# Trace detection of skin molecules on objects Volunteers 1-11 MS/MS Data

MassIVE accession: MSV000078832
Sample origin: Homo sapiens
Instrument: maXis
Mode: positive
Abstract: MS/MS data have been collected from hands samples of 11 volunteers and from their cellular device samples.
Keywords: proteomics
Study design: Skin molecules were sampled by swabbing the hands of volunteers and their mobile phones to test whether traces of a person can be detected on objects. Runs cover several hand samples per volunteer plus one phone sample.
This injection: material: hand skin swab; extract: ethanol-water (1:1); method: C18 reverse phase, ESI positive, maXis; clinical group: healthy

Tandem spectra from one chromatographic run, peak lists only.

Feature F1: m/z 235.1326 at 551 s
88.437[5],
210.894[17],
235.130[100]

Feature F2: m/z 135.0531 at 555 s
83.945[19],
104.852[22],
123.966[20],
135.056[100]

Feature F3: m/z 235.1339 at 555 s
130.174[100],
136.064[89],
137.131[66]

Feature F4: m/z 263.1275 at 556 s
190.981[29],
219.880[24],
222.183[30],
241.039[29],
263.127[100]

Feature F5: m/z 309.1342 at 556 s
106.947[90],
108.005[80],
158.963[94],
180.142[73],
204.194[100],
239.929[61],
242.920[92],
262.184[78],
263.171[53],
280.116[86],
289.135[76],
299.755[12]

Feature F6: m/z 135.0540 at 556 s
82.023[8],
89.992[10],
115.960[11],
121.087[8],
123.080[14],
135.053[100]

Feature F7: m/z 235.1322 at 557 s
210.899[36],
212.894[22],
215.082[4],
235.130[100]

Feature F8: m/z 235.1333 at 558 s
121.034[13],
154.104[16],
155.849[9],
176.023[12],
212.900[12],
217.108[11],
235.129[100]

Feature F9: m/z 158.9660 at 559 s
90.977[100]

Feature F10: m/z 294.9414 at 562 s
90.978[22],
147.976[20],
158.963[59],
160.965[6],
205.124[5],
212.957[23],
226.954[100],
227.260[9],
229.291[21],
235.125[9],
237.115[14],
249.156[20],
293.203[16]

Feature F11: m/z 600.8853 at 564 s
90.976[100],
158.968[69],
209.215[41],
226.948[31],
235.092[28],
249.159[29],
261.152[32],
263.123[27],
308.038[44],
312.297[40],
329.229[39],
330.241[26],
362.952[30],
366.839[36],
366.919[28],
369.216[45],
382.868[25],
406.405[25],
421.817[26],
429.263[33],
472.345[32],
498.445[30],
557.859[28],
597.607[33],
597.894[45],
598.264[32],
598.405[27],
598.843[35]

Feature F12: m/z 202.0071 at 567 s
90.978[47],
105.952[24],
121.968[35],
143.970[35],
178.984[100],
180.984[55],
188.982[42]

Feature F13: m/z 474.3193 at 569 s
90.974[45],
129.990[24],
135.001[38],
150.132[29],
182.091[50],
182.967[26],
185.066[5],
200.951[22],
255.986[26],
263.119[42],
320.280[17],
338.961[30],
360.318[59],
361.332[33],
362.932[26],
363.141[24],
382.261[24],
406.334[100],
407.315[31],
407.364[30],
408.344[35],
432.185[31],
462.224[25],
471.368[22],
472.371[26],
474.313[42]

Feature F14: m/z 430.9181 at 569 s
90.977[26],
96.979[9],
124.120[10],
158.965[21],
159.978[7],
203.056[5],
226.952[100],
228.176[3],
228.957[6],
230.190[4],
230.933[7],
244.961[9],
292.955[6],
294.929[7],
297.991[4],
320.864[6],
362.920[6],
362.959[6],
363.938[3],
370.091[5],
385.355[5],
397.442[5],
428.369[9],
429.320[9]

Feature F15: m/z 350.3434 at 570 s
95.085[14],
109.106[15],
111.115[10],
112.864[7],
124.123[10],
136.833[8],
147.114[7],
156.145[13],
163.145[10],
198.101[8],
203.175[10],
212.200[3],
216.920[8],
217.884[5],
226.957[7],
238.219[9],
254.246[11],
255.261[11],
291.890[6],
295.131[10],
303.326[10],
321.320[9],
332.304[7],
350.342[100]

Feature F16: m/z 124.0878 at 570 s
105.954[16],
124.087[100]

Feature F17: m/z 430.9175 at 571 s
90.977[54],
157.824[5],
157.956[4],
158.963[59],
159.967[11],
176.971[10],
216.129[16],
226.951[100],
227.152[5],
227.955[32],
294.937[24],
299.045[9],
305.216[11],
311.288[13],
315.867[13],
338.360[11],
342.757[5],
362.927[23],
363.922[14],
365.190[13],
367.940[4],
385.299[6],
389.280[8],
427.492[7],
428.224[14],
428.319[6],
429.226[12],
429.313[10]

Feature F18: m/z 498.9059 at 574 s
90.975[36],
138.852[17],
140.142[13],
158.965[47],
184.887[17],
184.922[17],
197.964[15],
218.140[15],
226.953[100],
227.953[36],
228.960[22],
252.906[16],
271.223[19],
277.187[12],
289.137[12],
294.935[41],
294.994[12],
316.277[13],
320.856[12],
340.973[15],
362.924[31],
363.922[15],
430.915[24],
431.920[19],
434.329[14],
435.349[16],
453.372[21],
497.205[12]

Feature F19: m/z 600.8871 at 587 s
90.976[23],
111.071[34],
117.089[23],
158.969[44],
175.064[22],
215.084[18],
226.948[100],
230.945[23],
235.126[20],
246.098[22],
294.963[24],
324.135[28],
327.236[18],
362.925[19],
380.734[26],
402.841[27],
409.772[25],
464.883[26],
467.275[22],
481.395[23],
496.333[27],
503.064[24],
543.377[24],
553.358[26],
597.432[21],
597.471[22],
598.478[26],
599.315[23]

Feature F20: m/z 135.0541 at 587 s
121.086[36],
124.971[28],
135.052[100]

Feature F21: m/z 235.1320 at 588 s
77.051[45],
214.018[37],
235.129[100]

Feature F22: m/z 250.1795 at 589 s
136.031[36],
153.995[44],
205.917[35],
229.060[19],
250.183[100]

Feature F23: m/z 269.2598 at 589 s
90.976[100],
221.851[82],
226.182[12],
244.867[69]

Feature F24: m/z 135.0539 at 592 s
117.056[9],
121.089[16],
129.123[12],
130.042[12],
135.055[100]

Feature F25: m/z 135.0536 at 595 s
107.068[27],
121.092[34],
126.838[4],
135.054[100]

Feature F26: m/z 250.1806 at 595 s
180.101[27],
183.011[21],
224.840[5],
250.178[100]

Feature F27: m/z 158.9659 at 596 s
90.959[14],
90.976[100],
158.965[3]

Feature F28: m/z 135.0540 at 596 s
96.010[21],
121.087[22],
135.054[100]

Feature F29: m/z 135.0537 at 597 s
117.962[39],
118.968[12],
121.088[43],
135.052[100]

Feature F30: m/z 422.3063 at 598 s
90.973[25],
92.020[14],
121.062[33],
220.934[68],
251.219[40],
275.292[26],
288.925[100],
289.912[27],
294.249[28],
352.890[30],
370.894[46],
390.328[20],
420.310[31],
422.303[53]

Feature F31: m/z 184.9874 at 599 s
84.959[13],
86.066[14],
102.954[13],
114.956[32],
115.963[42],
115.977[12],
116.953[13],
116.972[22],
118.965[12],
125.985[22],
127.003[13],
128.958[12],
129.906[12],
130.948[13],
134.975[13],
139.986[16],
140.994[29],
142.992[22],
143.961[91],
143.996[33],
145.950[21],
148.960[18],
161.970[100],
162.978[15],
163.908[13],
174.887[14],
179.988[29],
181.005[12]

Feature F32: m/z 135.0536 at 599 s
93.959[17],
105.954[14],
115.965[27],
117.959[47],
118.957[15],
121.084[18],
125.011[19],
125.987[13],
126.049[17],
135.052[100]

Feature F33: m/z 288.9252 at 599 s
90.976[95],
156.906[58],
158.094[7],
204.936[41],
214.914[27],
220.935[100],
226.954[33],
229.888[23],
229.981[38],
232.934[31],
238.949[30],
243.919[25],
245.926[47],
250.010[29],
266.913[25],
267.713[13],
270.911[44]

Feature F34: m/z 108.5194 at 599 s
80.934[39],
86.506[30],
98.013[100],
98.512[84],
99.532[28],
108.519[72]

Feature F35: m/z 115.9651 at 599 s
79.998[49],
97.990[64],
103.028[100],
104.008[91],
115.966[76]

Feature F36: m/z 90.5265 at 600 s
78.002[14],
79.018[72],
80.021[10],
82.019[10],
87.000[9],
88.024[100],
88.059[4]
